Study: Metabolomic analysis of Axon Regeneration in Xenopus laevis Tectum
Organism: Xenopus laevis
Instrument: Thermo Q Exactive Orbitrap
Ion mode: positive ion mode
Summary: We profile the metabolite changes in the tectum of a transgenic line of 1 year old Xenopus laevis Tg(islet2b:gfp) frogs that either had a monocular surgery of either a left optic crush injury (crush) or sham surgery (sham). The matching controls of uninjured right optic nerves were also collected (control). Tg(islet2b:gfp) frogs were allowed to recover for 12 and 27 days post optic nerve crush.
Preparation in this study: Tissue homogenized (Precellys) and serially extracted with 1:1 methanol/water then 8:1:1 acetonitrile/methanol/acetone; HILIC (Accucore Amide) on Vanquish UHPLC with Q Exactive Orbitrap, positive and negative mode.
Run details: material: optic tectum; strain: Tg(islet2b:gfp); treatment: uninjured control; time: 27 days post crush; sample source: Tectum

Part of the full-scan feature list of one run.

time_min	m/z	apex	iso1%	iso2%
12.75	537.3386	3.7e5	28	-
12.75	120.1019	3.6e5	-	-
12.75	302.2834	3.6e5	-	-
12.75	349.1822	3.5e5	-	-
12.75	158.1537	3.4e5	-	-
12.75	277.1134	3.4e5	31	-
12.75	348.3251	3.4e5	-	-
12.75	87.0921	3.4e5	-	-
12.75	202.1797	3.4e5	-	-
12.75	314.3044	3.2e5	-	-
12.75	318.2783	3.2e5	35	-
12.75	226.9509	3.2e5	-	-
12.75	488.3569	3.2e5	25	-
12.75	254.2835	3.1e5	-	-
12.75	268.2112	3.1e5	-	-
12.75	641.3645	3.1e5	30	-
12.75	344.2270	3.1e5	-	-
12.75	553.3122	3.1e5	27	-
12.75	90.0917	3.0e5	-	-
12.75	625.3908	3.0e5	-	-
12.75	212.1488	2.9e5	-	-
12.75	168.1573	2.9e5	-	-
12.75	256.1747	2.9e5	-	-
12.75	193.1332	2.9e5	-	-
12.75	121.0162	2.8e5	-	-
12.75	270.3147	2.8e5	-	-
12.75	226.0114	2.8e5	-	-
12.75	106.0865	2.7e5	-	-
12.75	449.2863	2.7e5	-	-
12.75	581.3645	2.7e5	-	-
12.75	108.0809	2.6e5	-	-
12.75	251.1847	2.5e5	-	-
12.75	228.2681	2.5e5	-	-
12.75	94.0655	2.5e5	-	-
12.75	101.1076	2.4e5	-	-
12.75	708.4874	2.4e5	-	-
12.75	118.0863	2.4e5	-	-
12.75	425.2861	2.3e5	-	-
12.75	685.3907	2.2e5	60	-
12.75	388.2530	2.2e5	-	-
